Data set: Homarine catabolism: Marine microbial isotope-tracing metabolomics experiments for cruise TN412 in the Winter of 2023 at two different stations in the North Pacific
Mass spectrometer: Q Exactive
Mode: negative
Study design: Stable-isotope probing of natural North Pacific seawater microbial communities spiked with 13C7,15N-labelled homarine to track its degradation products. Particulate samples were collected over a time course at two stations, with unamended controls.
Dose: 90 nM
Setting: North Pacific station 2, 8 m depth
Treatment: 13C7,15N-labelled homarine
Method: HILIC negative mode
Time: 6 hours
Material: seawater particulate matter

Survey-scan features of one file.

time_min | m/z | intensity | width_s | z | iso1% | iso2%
10.96 | 159.067 | 1.8e5 | 4 | - | - | -
10.96 | 157.051 | 1.8e5 | 7 | - | - | -
10.96 | 132.867 | 1.7e5 | 4 | - | - | -
10.96 | 175.062 | 1.6e5 | 5 | - | - | -
10.96 | 90.009 | 1.5e5 | 8 | - | - | -
10.96 | 147.067 | 1.5e5 | 6 | - | - | -
10.96 | 96.921 | 1.5e5 | 5 | - | - | -
10.96 | 95.024 | 1.3e5 | 5 | - | - | -
10.96 | 107.024 | 1.3e5 | 7 | - | - | -
10.96 | 124.051 | 1.1e5 | 7 | - | - | -
10.96 | 186.078 | 1.0e5 | 6 | - | - | -
10.96 | 108.019 | 9.9e4 | 5 | - | - | -
10.96 | 162.067 | 9.5e4 | 6 | - | - | -
10.96 | 134.864 | 9.3e4 | 4 | - | - | -
10.96 | 116.024 | 8.6e4 | 10 | - | - | -
10.96 | 198.078 | 7.7e4 | 4 | - | - | -
10.96 | 202.073 | 7.6e4 | 6 | - | - | -
10.96 | 200.094 | 7.5e4 | 5 | - | - | -
10.96 | 149.046 | 7.4e4 | 5 | - | - | -
10.96 | 177.078 | 7.1e4 | 9 | - | - | -
10.96 | 84.019 | 7.0e4 | 9 | - | - | -
10.96 | 172.028 | 6.8e4 | 21 | - | - | -
10.96 | 164.839 | 6.8e4 | 6 | - | - | -
10.96 | 119.024 | 6.6e4 | 8 | - | - | -
10.96 | 172.062 | 6.4e4 | 10 | - | - | -
10.96 | 140.046 | 6.3e4 | 5 | - | - | -
10.96 | 160.051 | 6.0e4 | 11 | - | - | -
10.96 | 135.067 | 5.8e4 | 8 | - | - | -
10.96 | 164.046 | 5.5e4 | 7 | - | - | -
10.96 | 216.089 | 5.1e4 | 11 | - | - | -
10.96 | 161.046 | 5.0e4 | 9 | - | - | -
10.96 | 225.089 | 4.9e4 | 11 | - | - | -
10.96 | 136.862 | 4.7e4 | 8 | - | - | -
10.96 | 166.061 | 4.6e4 | 8 | - | - | -
10.96 | 104.024 | 4.4e4 | 14 | - | - | -
10.96 | 185.083 | 4.3e4 | 8 | - | - | -
10.96 | 120.019 | 4.3e4 | 19 | - | - | -
10.96 | 210.078 | 4.3e4 | 7 | - | - | -
10.96 | 138.030 | 3.8e4 | 6 | - | - | -
10.98 | 87.008 | 1.3e5 | 33 | - | - | -
10.98 | 108.901 | 3.9e4 | 6 | - | - | -
10.99 | 165.040 | 9.2e4 | 11 | - | - | -
10.99 | 191.056 | 4.9e4 | 10 | - | - | -
11.03 | 61.017 | 1.7e5 | 5 | - | - | -
11.03 | 338.966 | 7.2e4 | 9 | - | - | -
11.03 | 215.010 | 6.9e4 | 7 | - | - | -
11.04 | 167.013 | 6.3e4 | 31 | - | - | -
11.07 | 340.963 | 6.3e4 | 9 | - | - | -
11.07 | 98.973 | 4.7e4 | 17 | - | - | -
11.09 | 123.948 | 4.5e4 | 16 | - | - | -
11.09 | 165.078 | 3.9e4 | 10 | - | - | -
11.10 | 87.971 | 2.2e5 | 14 | - | - | -
11.10 | 195.976 | 1.9e5 | 14 | - | - | -
11.10 | 160.841 | 7.4e4 | 5 | - | - | -
11.10 | 301.983 | 4.9e4 | 13 | - | - | -
11.10 | 250.977 | 4.3e4 | 11 | - | - | -
11.12 | 94.924 | 3.7e5 | 13 | - | - | -
11.12 | 167.078 | 1.1e5 | 8 | - | - | -
11.12 | 166.075 | 5.6e4 | 6 | - | - | -
11.14 | 203.056 | 8.5e4 | 9 | - | - | -
11.14 | 330.482 | 4.6e4 | 9 | - | - | -
11.14 | 108.919 | 3.8e4 | 12 | - | - | -
11.15 | 142.972 | 2.3e5 | 14 | - | - | -
11.15 | 140.975 | 2.3e5 | 15 | - | - | -
11.15 | 89.969 | 1.4e5 | 14 | - | - | -
11.15 | 193.979 | 1.3e5 | 14 | - | - | -
11.15 | 197.973 | 1.1e5 | 14 | - | - | -
11.15 | 144.969 | 7.5e4 | 18 | - | - | -
11.15 | 125.945 | 4.4e4 | 17 | - | - | -
11.15 | 462.990 | 4.4e4 | 17 | - | - | -
11.15 | 303.980 | 4.2e4 | 12 | - | - | -
11.17 | 74.939 | 1.8e5 | 18 | - | - | -
11.20 | 117.018 | 2.7e5 | 28 | - | - | -
11.20 | 112.985 | 2.6e5 | 31 | - | - | -
11.20 | 112.998 | 1.0e5 | 29 | - | - | -
11.20 | 179.056 | 7.9e4 | 9 | - | - | -
11.20 | 68.995 | 7.1e4 | 35 | - | - | -
11.20 | 63.991 | 6.7e4 | 16 | - | - | -
11.22 | 126.903 | 2.5e5 | 35 | - | - | -
11.23 | 286.107 | 2.1e5 | 7 | - | - | -
11.23 | 288.104 | 8.4e4 | 7 | - | - | -
11.25 | 184.007 | 2.3e5 | 35 | - | - | -
11.25 | 148.863 | 2.3e5 | 46 | - | - | -
11.25 | 114.919 | 2.0e5 | 39 | - | - | -
11.25 | 236.114 | 1.6e5 | 7 | - | - | -
11.25 | 87.008 | 1.0e5 | 19 | - | - | -
11.25 | 345.131 | 6.6e4 | 7 | - | - | -
11.25 | 118.050 | 5.6e4 | 11 | - | - | -
11.26 | 188.879 | 2.1e5 | 4 | - | - | -
11.26 | 159.905 | 1.8e5 | 6 | - | - | -
11.26 | 206.846 | 1.8e5 | 3 | - | - | -
11.26 | 186.882 | 1.3e5 | 4 | - | - | -
11.26 | 204.848 | 1.2e5 | 4 | - | - | -
11.26 | 108.936 | 1.1e5 | 7 | - | - | -
11.26 | 208.843 | 1.1e5 | 3 | - | - | -
11.26 | 215.033 | 1.0e5 | 8 | - | - | -
11.26 | 190.877 | 8.7e4 | 4 | - | - | -
11.26 | 212.862 | 7.8e4 | 3 | - | - | -
11.26 | 214.859 | 7.3e4 | 5 | - | - | -
11.26 | 179.093 | 6.2e4 | 10 | - | - | -
11.26 | 110.933 | 4.8e4 | 7 | - | - | -
11.28 | 61.017 | 2.1e5 | 5 | - | - | -
11.28 | 88.003 | 1.9e5 | 27 | - | - | -
11.28 | 168.916 | 1.4e5 | 5 | - | - | -
11.28 | 170.913 | 1.1e5 | 5 | - | - | -
11.28 | 164.839 | 6.9e4 | 5 | - | - | -
11.28 | 162.842 | 5.5e4 | 4 | - | - | -
11.28 | 161.046 | 4.8e4 | 5 | - | - | -
11.28 | 74.961 | 4.4e4 | 12 | - | - | -
11.29 | 90.009 | 1.2e5 | 7 | - | - | -
11.29 | 118.040 | 1.2e5 | 8 | - | - | -
11.29 | 144.056 | 6.2e4 | 7 | - | - | -
11.29 | 72.992 | 5.8e4 | 13 | - | - | -
11.29 | 182.930 | 5.7e4 | 5 | - | - | -
11.29 | 184.894 | 5.2e4 | 5 | - | - | -
11.31 | 197.807 | 3.2e5 | 5 | - | - | -
11.31 | 195.810 | 2.6e5 | 4 | - | - | -
11.31 | 199.805 | 1.5e5 | 6 | - | - | -
11.31 | 150.950 | 1.5e5 | 7 | - | - | -
11.31 | 152.947 | 7.9e4 | 7 | - | - | -
11.31 | 208.940 | 7.0e4 | 7 | - | - | -
11.31 | 166.927 | 6.5e4 | 8 | - | - | -
11.31 | 61.027 | 5.2e4 | 22 | - | - | -
11.31 | 202.073 | 3.9e4 | 6 | - | - | -
11.31 | 151.950 | 3.9e4 | 6 | - | - | -
11.32 | 87.044 | 2.5e5 | 175 | - | - | -
11.32 | 115.075 | 1.9e5 | 37 | - | - | -
11.32 | 312.131 | 1.0e5 | 7 | - | - | -
11.32 | 176.825 | 6.8e4 | 6 | - | - | -
11.34 | 129.018 | 4.3e5 | 5 | - | - | -
11.35 | 71.013 | 2.2e5 | 10 | - | - | -
11.35 | 61.036 | 5.9e4 | 15 | - | - | -
11.39 | 85.028 | 1.7e5 | 10 | - | - | -
11.40 | 256.947 | 5.3e4 | 15 | - | - | -
11.42 | 166.054 | 3.0e5 | 97 | 1 | 9 | -
11.43 | 92.927 | 1.2e5 | 6 | - | - | -
11.45 | 115.039 | 9.8e4 | 22 | - | - | -
11.45 | 272.924 | 3.9e4 | 14 | - | - | -
11.46 | 156.000 | 5.9e4 | 17 | - | - | -
11.50 | 113.035 | 4.5e4 | 21 | - | - | -
11.54 | 243.099 | 1.2e5 | 12 | - | - | -
11.54 | 198.956 | 5.3e4 | 20 | - | - | -
11.54 | 154.061 | 5.2e4 | 23 | - | - | -
11.56 | 128.034 | 4.5e4 | 5 | - | - | -
11.56 | 123.901 | 3.9e4 | 22 | - | - | -
11.59 | 88.039 | 1.9e5 | 11 | - | - | -
11.59 | 95.975 | 1.8e5 | 25 | - | - | -
11.62 | 61.009 | 3.9e4 | 17 | - | - | -
11.64 | 71.013 | 4.2e5 | 10 | - | - | -
11.64 | 318.096 | 3.1e5 | 10 | 1 | 17 | -
11.64 | 136.051 | 2.2e5 | 8 | - | - | -
11.64 | 256.096 | 1.5e5 | 10 | - | - | -
11.64 | 79.956 | 1.3e5 | 11 | - | - | -
11.64 | 61.018 | 1.3e5 | 6 | - | - | -
11.64 | 197.022 | 1.1e5 | 10 | - | - | -
11.64 | 61.027 | 6.1e4 | 35 | - | - | -
11.64 | 237.002 | 5.1e4 | 11 | - | - | -
11.64 | 125.003 | 4.8e4 | 11 | - | - | -
11.64 | 211.912 | 4.6e4 | 25 | - | - | -
11.64 | 163.987 | 4.3e4 | 10 | - | - | -
11.64 | 135.970 | 4.2e4 | 28 | - | - | -
11.65 | 61.017 | 3.4e5 | 15 | - | - | -
11.67 | 155.946 | 7.1e4 | 13 | - | - | -
11.67 | 165.040 | 6.2e4 | 11 | - | - | -
11.67 | 78.958 | 5.8e4 | 11 | - | - | -
11.69 | 134.960 | 2.6e5 | 19 | 1 | 13 | -
11.69 | 210.931 | 1.4e5 | 9 | - | - | -
11.69 | 173.957 | 1.2e5 | 11 | - | - | -
11.69 | 78.966 | 9.5e4 | 13 | - | - | -
11.69 | 174.954 | 9.3e4 | 11 | - | - | -
11.69 | 170.996 | 7.0e4 | 10 | - | - | -
11.69 | 152.970 | 6.2e4 | 11 | - | - | -
11.69 | 286.912 | 4.9e4 | 7 | - | - | -
11.70 | 208.934 | 4.0e5 | 9 | - | - | -
11.70 | 232.925 | 1.1e5 | 9 | - | - | -
11.70 | 214.080 | 1.0e5 | 45 | - | - | -
11.70 | 77.968 | 9.1e4 | 17 | - | - | -
11.70 | 130.027 | 5.0e4 | 9 | - | - | -
11.70 | 209.934 | 4.9e4 | 10 | - | - | -
11.70 | 212.938 | 4.6e4 | 15 | - | - | -
11.72 | 120.056 | 2.8e5 | 15 | - | - | -
11.72 | 90.009 | 1.9e5 | 4 | - | - | -
11.72 | 121.040 | 1.3e5 | 6 | - | - | -
11.72 | 69.008 | 1.0e5 | 15 | - | - | -
11.72 | 108.056 | 9.4e4 | 6 | - | - | -
11.72 | 99.019 | 9.2e4 | 9 | - | - | -
11.72 | 114.019 | 8.8e4 | 16 | - | - | -
11.72 | 125.035 | 8.7e4 | 14 | - | - | -
11.72 | 137.035 | 8.0e4 | 25 | - | - | -
11.72 | 173.083 | 8.0e4 | 11 | - | - | -
11.72 | 76.987 | 7.7e4 | 10 | - | - | -
11.72 | 96.984 | 7.6e4 | 12 | - | - | -
11.72 | 152.046 | 6.6e4 | 13 | - | - | -
11.72 | 184.062 | 6.3e4 | 14 | - | - | -
11.72 | 165.078 | 6.1e4 | 19 | - | - | -
11.72 | 120.019 | 6.1e4 | 29 | - | - | -
11.72 | 192.951 | 6.0e4 | 12 | - | - | -
11.72 | 183.067 | 5.8e4 | 29 | - | - | -
11.72 | 107.037 | 5.6e4 | 7 | - | - | -
11.72 | 160.062 | 5.6e4 | 34 | - | - | -
11.72 | 98.035 | 5.2e4 | 13 | - | - | -
11.72 | 216.089 | 5.0e4 | 35 | - | - | -
11.72 | 174.067 | 5.0e4 | 29 | - | - | -
11.72 | 162.078 | 4.7e4 | 21 | - | - | -
11.72 | 200.094 | 4.6e4 | 21 | - | - | -
11.72 | 158.046 | 4.5e4 | 21 | - | - | -
11.73 | 96.976 | 3.7e5 | 17 | - | - | -
11.73 | 194.905 | 1.0e5 | 17 | - | - | -
11.73 | 156.943 | 5.8e4 | 13 | - | - | -
11.73 | 150.937 | 5.6e4 | 15 | - | - | -
11.73 | 136.957 | 4.8e4 | 16 | - | - | -
11.75 | 80.916 | 3.7e5 | 6 | - | - | -
11.75 | 78.918 | 3.2e5 | 4 | - | - | -
11.75 | 66.009 | 2.4e5 | 7 | - | - | -
11.75 | 61.036 | 7.0e4 | 31 | - | - | -
11.75 | 135.067 | 5.2e4 | 13 | - | - | -
11.76 | 61.017 | 1.6e5 | 7 | - | - | -
11.76 | 202.073 | 7.1e4 | 13 | - | - | -
11.76 | 84.019 | 7.0e4 | 10 | - | - | -
11.76 | 164.046 | 4.7e4 | 41 | - | - | -
11.76 | 140.046 | 4.2e4 | 22 | - | - | -
11.76 | 137.046 | 4.0e4 | 7 | - | - | -
11.76 | 117.045 | 4.0e4 | 13 | - | - | -
11.76 | 321.050 | 3.8e4 | 13 | - | - | -
11.78 | 101.023 | 7.0e4 | 41 | - | - | -
11.80 | 172.976 | 8.7e4 | 62 | - | - | -
11.81 | 201.078 | 4.9e4 | 9 | - | - | -
11.81 | 92.032 | 4.3e4 | 31 | - | - | -
11.83 | 174.940 | 8.5e4 | 21 | - | - | -
11.86 | 211.037 | 1.7e5 | 10 | - | - | -
11.92 | 76.987 | 6.0e4 | 18 | - | - | -
11.95 | 280.104 | 7.3e4 | 11 | - | - | -
11.95 | 276.102 | 7.1e4 | 13 | - | - | -
11.97 | 78.918 | 3.3e5 | 4 | - | - | -
11.97 | 122.035 | 2.4e5 | 22 | - | - | -
11.97 | 66.009 | 2.0e5 | 6 | - | - | -
11.97 | 145.061 | 2.0e5 | 10 | - | - | -
11.97 | 162.067 | 1.6e5 | 14 | - | - | -
11.97 | 110.035 | 1.4e5 | 15 | - | - | -
11.97 | 108.019 | 1.2e5 | 12 | - | - | -
11.97 | 149.046 | 8.0e4 | 7 | - | - | -
11.97 | 139.050 | 4.2e4 | 40 | - | - | -
11.98 | 156.000 | 7.8e4 | 24 | - | - | -
11.98 | 347.033 | 6.6e4 | 9 | - | - | -
11.98 | 61.027 | 5.2e4 | 12 | - | - | -
11.98 | 96.008 | 4.5e4 | 33 | - | - | -
11.98 | 228.089 | 4.3e4 | 35 | - | - | -
12.00 | 195.051 | 5.4e4 | 8 | - | - | -
12.02 | 289.042 | 1.0e5 | 10 | - | - | -
12.03 | 131.035 | 2.6e5 | 11 | - | - | -
12.03 | 287.125 | 7.4e4 | 10 | - | - | -
12.03 | 135.055 | 7.0e4 | 7 | - | - | -
12.05 | 120.056 | 2.7e5 | 10 | - | - | -
12.05 | 130.040 | 2.5e5 | 6 | - | - | -
12.05 | 136.051 | 2.4e5 | 15 | - | - | -
12.05 | 163.062 | 2.3e5 | 5 | - | - | -
12.05 | 107.043 | 2.2e5 | 6 | - | - | -
12.05 | 82.029 | 2.2e5 | 29 | - | - | -
12.05 | 118.040 | 2.2e5 | 28 | - | - | -
12.05 | 134.035 | 2.1e5 | 6 | - | - | -
12.05 | 331.115 | 1.7e5 | 11 | - | - | -
12.05 | 124.051 | 1.4e5 | 23 | - | - | -
12.05 | 214.081 | 1.1e5 | 46 | - | - | -
12.05 | 116.024 | 1.0e5 | 11 | - | - | -
12.05 | 189.078 | 9.5e4 | 11 | - | - | -
12.05 | 198.078 | 8.6e4 | 7 | - | - | -
12.05 | 67.029 | 7.1e4 | 32 | - | - | -
12.05 | 108.056 | 6.8e4 | 10 | - | - | -
12.05 | 173.046 | 6.6e4 | 11 | - | - | -
12.05 | 185.083 | 6.6e4 | 9 | - | - | -
12.05 | 161.083 | 6.1e4 | 18 | - | - | -
12.05 | 135.067 | 5.5e4 | 11 | - | - | -
12.05 | 127.050 | 5.4e4 | 12 | - | - | -
12.05 | 123.019 | 4.9e4 | 38 | - | - | -
12.05 | 158.046 | 4.3e4 | 7 | - | - | -
12.05 | 149.054 | 3.8e4 | 7 | - | - | -
12.06 | 186.078 | 1.1e5 | 6 | - | - | -
12.06 | 89.013 | 7.8e4 | 12 | - | - | -
12.06 | 166.062 | 4.4e4 | 14 | - | - | -
12.08 | 61.002 | 1.5e5 | 7 | - | - | -
12.08 | 115.029 | 4.8e4 | 29 | - | - | -
12.08 | 156.056 | 4.8e4 | 30 | - | - | -
12.09 | 212.018 | 4.0e4 | 90 | - | - | -
12.11 | 131.045 | 7.7e4 | 11 | - | - | -
12.11 | 256.236 | 3.9e4 | 6 | - | - | -
12.14 | 61.008 | 3.9e4 | 6 | - | - | -
12.15 | 76.990 | 3.9e5 | 64 | - | - | -
12.15 | 166.022 | 1.2e5 | 15 | - | - | -
12.17 | 61.017 | 2.0e5 | 9 | - | - | -
12.17 | 211.912 | 4.7e4 | 5 | - | - | -
12.18 | 341.109 | 1.7e5 | 12 | 1 | 11 | -
12.18 | 191.975 | 1.1e5 | 40 | - | - | -
12.18 | 156.000 | 6.5e4 | 5 | - | - | -
12.20 | 210.059 | 5.9e4 | 36 | - | - | -
12.20 | 212.131 | 3.9e4 | 14 | - | - | -
12.22 | 80.916 | 3.7e5 | 4 | - | - | -
12.22 | 78.918 | 3.5e5 | 4 | - | - | -
12.22 | 141.001 | 7.3e4 | 107 | - | - | -
12.22 | 179.057 | 4.2e4 | 28 | - | - | -
12.22 | 200.094 | 4.1e4 | 31 | - | - | -
12.22 | 94.963 | 3.9e4 | 22 | - | - | -
12.23 | 100.985 | 9.1e4 | 7 | - | - | -
12.29 | 134.981 | 2.3e5 | 82 | - | - | -
12.29 | 133.984 | 1.8e5 | 83 | - | - | -
12.29 | 61.036 | 5.2e4 | 22 | - | - | -
12.31 | 193.973 | 4.0e4 | 46 | - | - | -
12.32 | 149.962 | 4.3e4 | 47 | - | - | -
12.34 | 346.056 | 1.6e5 | 13 | - | - | -
12.34 | 206.952 | 1.6e5 | 53 | - | - | -
12.34 | 256.947 | 5.5e4 | 40 | - | - | -
12.34 | 146.045 | 5.2e4 | 13 | - | - | -
12.35 | 116.928 | 2.0e5 | 186 | - | - | -
12.35 | 192.972 | 1.2e5 | 40 | - | - | -
12.35 | 207.953 | 5.3e4 | 49 | - | - | -
12.35 | 222.930 | 4.4e4 | 10 | - | - | -
12.35 | 134.046 | 4.2e4 | 14 | - | - | -
12.37 | 61.017 | 1.6e5 | 7 | - | - | -
12.37 | 184.062 | 5.0e4 | 19 | - | - | -
12.37 | 228.089 | 4.2e4 | 7 | - | - | -
12.37 | 157.011 | 3.9e4 | 26 | - | - | -
12.39 | 135.944 | 1.1e5 | 27 | - | - | -
12.40 | 80.916 | 1.8e5 | 4 | - | - | -
12.40 | 78.918 | 1.6e5 | 4 | - | - | -
12.40 | 146.035 | 6.4e4 | 20 | - | - | -
12.40 | 166.061 | 5.2e4 | 12 | - | - | -
12.40 | 139.050 | 4.7e4 | 15 | - | - | -
12.42 | 61.027 | 6.3e4 | 30 | - | - | -
12.43 | 190.073 | 6.8e4 | 19 | - | - | -
12.43 | 150.030 | 3.8e4 | 15 | - | - | -
12.45 | 104.034 | 1.3e5 | 9 | - | - | -
12.46 | 144.014 | 5.9e4 | 11 | - | - | -
12.48 | 156.000 | 6.6e4 | 16 | - | - | -
12.49 | 61.004 | 6.1e4 | 29 | - | - | -
12.51 | 188.057 | 5.4e4 | 20 | - | - | -
12.51 | 142.040 | 4.4e4 | 47 | - | - | -
12.52 | 74.024 | 2.2e5 | 14 | - | - | -
12.54 | 117.091 | 8.5e4 | 127 | - | - | -
12.54 | 61.027 | 6.0e4 | 15 | - | - | -
12.56 | 214.048 | 1.8e5 | 11 | - | - | -
12.57 | 104.024 | 4.3e4 | 27 | - | - | -
12.59 | 214.081 | 1.1e5 | 24 | - | - | -
12.62 | 124.051 | 1.3e5 | 18 | - | - | -
12.62 | 108.019 | 1.2e5 | 9 | - | - | -
12.62 | 272.054 | 4.4e4 | 9 | - | - | -
12.62 | 203.093 | 3.9e4 | 16 | - | - | -
12.63 | 210.078 | 5.2e4 | 43 | - | - | -
12.63 | 225.089 | 4.9e4 | 20 | - | - | -
12.67 | 202.003 | 1.0e5 | 10 | - | - | -
12.67 | 135.067 | 4.5e4 | 34 | - | - | -
12.68 | 186.025 | 4.4e5 | 11 | 1 | 10 | 18
12.68 | 61.115 | 1.6e5 | 19 | - | - | -
12.68 | 244.017 | 1.5e5 | 12 | - | - | -
12.68 | 315.069 | 8.6e4 | 7 | - | - | -
12.68 | 149.055 | 6.9e4 | 10 | - | - | -
12.68 | 226.018 | 5.4e4 | 12 | - | - | -
12.70 | 147.042 | 2.9e5 | 9 | 1 | 11 | -
12.70 | 150.058 | 1.2e5 | 7 | - | - | -
12.70 | 61.018 | 1.1e5 | 9 | - | - | -
12.70 | 191.042 | 7.1e4 | 9 | - | - | -
12.70 | 61.027 | 6.8e4 | 28 | - | - | -
12.70 | 302.007 | 5.8e4 | 12 | - | - | -
12.70 | 192.039 | 5.0e4 | 7 | - | - | -
12.70 | 259.994 | 4.9e4 | 12 | - | - | -
12.70 | 246.014 | 4.4e4 | 8 | - | - | -
12.71 | 151.056 | 1.2e5 | 8 | - | - | -
12.71 | 106.068 | 9.5e4 | 10 | - | - | -
12.71 | 168.027 | 9.3e4 | 9 | - | - | -
12.71 | 134.048 | 9.2e4 | 8 | - | - | -
12.71 | 107.065 | 8.5e4 | 8 | - | - | -
12.71 | 205.159 | 7.5e4 | 83 | - | - | -
12.71 | 103.052 | 6.4e4 | 6 | - | - | -
12.73 | 131.082 | 7.6e4 | 9 | - | - | -
12.74 | 194.997 | 6.2e4 | 10 | - | - | -
12.74 | 174.088 | 5.0e4 | 12 | - | - | -
12.77 | 244.059 | 5.0e4 | 14 | - | - | -
12.81 | 181.014 | 6.9e4 | 12 | - | - | -
12.81 | 78.958 | 5.9e4 | 19 | - | - | -
12.81 | 164.082 | 4.1e4 | 90 | - | - | -
12.82 | 339.025 | 1.1e5 | 8 | - | - | -
12.85 | 182.058 | 4.8e4 | 12 | - | - | -
12.87 | 160.061 | 8.5e4 | 11 | - | - | -
12.87 | 165.078 | 4.4e4 | 30 | - | - | -
12.88 | 283.265 | 9.7e4 | 118 | - | - | -
12.90 | 61.036 | 8.1e4 | 26 | - | - | -
12.90 | 169.098 | 3.8e4 | 6 | - | - | -
12.94 | 132.029 | 4.0e5 | 8 | - | - | -
12.94 | 172.010 | 8.1e4 | 8 | - | - | -
12.94 | 88.039 | 7.5e4 | 10 | - | - | -
12.94 | 212.132 | 4.1e4 | 56 | - | - | -
12.96 | 80.916 | 2.0e5 | 4 | - | - | -
12.96 | 78.918 | 1.2e5 | 4 | - | - | -
12.98 | 156.000 | 7.2e4 | 32 | - | - | -
12.99 | 159.030 | 4.6e4 | 19 | - | - | -
13.01 | 214.080 | 1.2e5 | 47 | - | - | -
13.02 | 61.017 | 3.7e5 | 6 | - | - | -
13.02 | 150.030 | 4.3e4 | 13 | - | - | -
13.04 | 341.109 | 4.3e4 | 10 | - | - | -
13.05 | 110.035 | 1.4e5 | 5 | - | - | -
13.10 | 208.950 | 6.6e4 | 11 | - | - | -
13.11 | 166.952 | 4.5e4 | 7 | - | - | -
